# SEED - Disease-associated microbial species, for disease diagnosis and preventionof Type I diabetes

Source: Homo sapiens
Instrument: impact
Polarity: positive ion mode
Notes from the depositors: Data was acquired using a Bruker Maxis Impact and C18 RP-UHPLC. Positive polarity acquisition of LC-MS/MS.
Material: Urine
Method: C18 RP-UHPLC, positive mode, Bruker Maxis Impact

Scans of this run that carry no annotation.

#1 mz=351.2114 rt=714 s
333.202 / 14 | 349.190 / 25 | 351.210 / 100

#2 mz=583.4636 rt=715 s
107.968 / 2 | 143.103 / 2 | 150.125 / 2 | 158.963 / 5 | 200.163 / 2 | 226.952 / 3 | 254.284 / 3 | 278.280 / 1 | 282.317 / 2 | 296.294 / 2 | 301.209 / 11 | 302.213 / 2 | 327.222 / 16 | 328.229 / 5 | 386.384 / 1 | 580.358 / 2 | 580.445 / 2 | 580.498 / 8 | 581.272 / 2 | 581.339 / 2 | 581.503 / 5 | 583.461 / 100

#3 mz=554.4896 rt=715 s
95.073 / 7 | 122.095 / 4 | 128.143 / 3 | 133.100 / 4 | 150.127 / 100 | 151.130 / 15 | 168.138 / 12 | 369.352 / 3 | 536.477 / 35 | 537.483 / 20 | 538.483 / 3 | 551.353 / 4 | 551.494 / 10 | 551.633 / 9 | 552.448 / 8 | 552.486 / 11 | 552.613 / 4 | 554.488 / 74

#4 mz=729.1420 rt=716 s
685.431 / 3 | 706.144 / 100 | 706.480 / 98 | 706.815 / 77 | 707.151 / 34 | 707.483 / 19 | 707.813 / 7 | 710.971 / 5 | 711.211 / 6 | 711.470 / 5 | 725.484 / 3 | 725.583 / 28 | 725.824 / 3 | 726.589 / 19 | 727.590 / 8

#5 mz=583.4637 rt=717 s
90.975 / 3 | 150.126 / 7 | 154.158 / 5 | 158.963 / 6 | 166.122 / 5 | 226.950 / 7 | 243.939 / 4 | 282.316 / 4 | 301.211 / 39 | 302.213 / 10 | 327.225 / 66 | 328.226 / 14 | 387.383 / 5 | 562.491 / 4 | 580.495 / 16 | 580.671 / 3 | 581.359 / 5 | 581.508 / 20 | 583.463 / 100

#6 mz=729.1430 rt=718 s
706.146 / 81 | 706.481 / 100 | 706.814 / 61 | 707.149 / 24 | 707.484 / 10 | 707.820 / 4 | 710.962 / 4 | 711.217 / 4 | 711.467 / 5 | 711.717 / 4 | 725.584 / 16 | 726.588 / 15 | 727.590 / 6

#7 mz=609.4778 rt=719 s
327.226 / 100 | 328.230 / 21 | 386.376 / 3 | 606.488 / 4 | 606.513 / 5 | 607.520 / 4 | 609.481 / 44

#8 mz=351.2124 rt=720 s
333.202 / 6 | 349.193 / 28 | 351.211 / 100

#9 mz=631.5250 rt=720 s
90.974 / 3 | 158.965 / 16 | 226.950 / 32 | 321.240 / 34 | 322.244 / 9 | 323.251 / 3 | 347.253 / 4 | 349.275 / 7 | 386.382 / 4 | 628.483 / 4 | 628.529 / 7 | 629.510 / 28 | 629.892 / 3 | 631.523 / 100

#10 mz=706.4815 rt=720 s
226.950 / 1 | 365.134 / 2 | 703.528 / 1 | 706.481 / 100

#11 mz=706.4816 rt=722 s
226.949 / 1 | 365.134 / 2 | 703.519 / 1 | 703.574 / 1 | 704.536 / 1 | 706.482 / 100

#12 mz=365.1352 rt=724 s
90.976 / 29 | 91.978 / 2 | 105.033 / 3 | 158.964 / 22 | 163.077 / 2 | 226.952 / 10 | 243.099 / 7 | 349.201 / 2 | 363.178 / 2 | 365.136 / 100

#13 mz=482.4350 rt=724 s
83.085 / 3 | 464.429 / 2 | 465.412 / 5 | 466.413 / 3 | 479.435 / 7 | 480.429 / 4 | 480.546 / 4 | 482.436 / 100

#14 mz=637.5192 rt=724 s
90.977 / 2 | 158.965 / 16 | 226.951 / 31 | 227.955 / 2 | 273.179 / 1 | 283.263 / 3 | 294.938 / 2 | 330.252 / 28 | 331.256 / 11 | 362.926 / 2 | 365.141 / 1 | 414.416 / 2 | 463.354 / 2 | 619.658 / 2 | 634.483 / 11 | 634.552 / 12 | 635.404 / 2 | 635.498 / 17 | 635.549 / 8 | 637.521 / 100

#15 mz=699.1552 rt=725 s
117.090 / 16 | 158.962 / 26 | 175.132 / 16 | 226.951 / 100 | 233.172 / 18 | 380.244 / 22 | 389.253 / 26 | 400.263 / 15 | 409.267 / 26 | 419.252 / 18 | 438.284 / 33 | 447.289 / 18 | 467.306 / 28 | 496.328 / 34 | 525.352 / 24 | 525.852 / 17 | 633.480 / 30 | 635.487 / 18 | 679.459 / 19 | 695.472 / 26 | 695.576 / 29 | 695.719 / 20 | 695.972 / 22 | 696.454 / 27 | 696.588 / 56 | 696.712 / 23 | 697.531 / 25 | 697.590 / 44

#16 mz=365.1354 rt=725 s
90.976 / 41 | 105.033 / 5 | 158.964 / 22 | 163.076 / 3 | 226.950 / 8 | 243.100 / 8 | 244.113 / 2 | 365.135 / 100

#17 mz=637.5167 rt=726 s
90.977 / 6 | 158.964 / 15 | 180.111 / 1 | 226.952 / 30 | 273.181 / 2 | 283.257 / 2 | 294.935 / 1 | 311.297 / 2 | 330.252 / 32 | 331.255 / 6 | 362.931 / 3 | 616.516 / 1 | 634.484 / 7 | 634.548 / 11 | 635.430 / 3 | 635.498 / 15 | 635.559 / 6 | 637.520 / 100

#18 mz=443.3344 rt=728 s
158.961 / 4 | 179.069 / 6 | 333.103 / 4 | 337.106 / 4 | 389.171 / 6 | 441.328 / 5 | 443.334 / 100

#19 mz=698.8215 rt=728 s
158.964 / 38 | 226.951 / 100 | 351.230 / 13 | 362.922 / 19 | 380.245 / 22 | 380.745 / 10 | 409.269 / 15 | 409.768 / 12 | 438.281 / 22 | 438.784 / 13 | 447.293 / 15 | 467.307 / 23 | 467.813 / 10 | 496.327 / 18 | 505.332 / 11 | 525.349 / 18 | 633.480 / 14 | 678.194 / 12 | 678.456 / 22 | 678.703 / 17 | 679.461 / 10 | 695.229 / 37 | 695.478 / 29 | 695.569 / 39 | 695.734 / 22 | 695.959 / 13 | 696.458 / 17 | 696.584 / 51

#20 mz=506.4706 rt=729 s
70.067 / 1 | 112.087 / 3 | 488.424 / 18 | 489.425 / 10 | 490.434 / 8 | 491.442 / 3 | 492.455 / 1 | 503.436 / 10 | 504.387 / 3 | 504.454 / 20 | 506.471 / 100

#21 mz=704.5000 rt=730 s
90.977 / 10 | 158.964 / 30 | 226.952 / 100 | 294.939 / 10 | 330.256 / 8 | 362.923 / 17 | 365.136 / 29 | 409.264 / 7 | 419.255 / 12 | 430.915 / 9 | 438.291 / 6 | 496.326 / 6 | 633.471 / 7 | 634.455 / 14 | 635.486 / 9 | 637.512 / 48 | 638.514 / 16 | 688.957 / 11 | 689.165 / 6 | 689.214 / 21 | 689.463 / 14 | 689.704 / 8 | 700.715 / 6 | 700.970 / 9 | 701.222 / 7 | 701.478 / 6 | 701.559 / 12 | 702.568 / 10

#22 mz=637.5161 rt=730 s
90.977 / 4 | 158.964 / 11 | 226.952 / 20 | 273.183 / 3 | 330.253 / 49 | 331.255 / 13 | 332.259 / 2 | 634.443 / 5 | 634.543 / 5 | 635.445 / 3 | 635.502 / 6 | 635.555 / 4 | 637.517 / 100

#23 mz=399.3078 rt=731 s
129.989 / 4 | 399.309 / 100

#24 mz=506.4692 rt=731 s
70.065 / 3 | 112.087 / 2 | 226.950 / 2 | 488.424 / 14 | 489.428 / 7 | 490.441 / 9 | 491.448 / 2 | 503.440 / 8 | 504.356 / 1 | 504.454 / 17 | 506.470 / 100

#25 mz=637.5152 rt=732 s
90.976 / 5 | 158.965 / 21 | 226.952 / 39 | 273.182 / 3 | 294.939 / 2 | 330.253 / 53 | 331.256 / 13 | 362.926 / 2 | 634.349 / 3 | 634.443 / 12 | 634.547 / 4 | 635.451 / 6 | 635.500 / 7 | 637.518 / 100

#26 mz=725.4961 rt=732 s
158.963 / 9 | 226.952 / 13 | 243.943 / 6 | 317.905 / 5 | 588.531 / 6 | 637.515 / 5 | 689.212 / 5 | 689.463 / 4 | 706.146 / 100 | 706.485 / 87 | 706.820 / 69 | 707.153 / 31 | 707.494 / 10 | 710.934 / 4 | 711.217 / 10 | 711.470 / 4 | 721.893 / 18 | 722.232 / 14 | 722.393 / 11 | 722.479 / 14 | 722.614 / 14 | 722.728 / 11 | 722.899 / 8 | 722.983 / 8 | 723.487 / 4 | 723.568 / 6 | 723.610 / 10 | 725.498 / 91
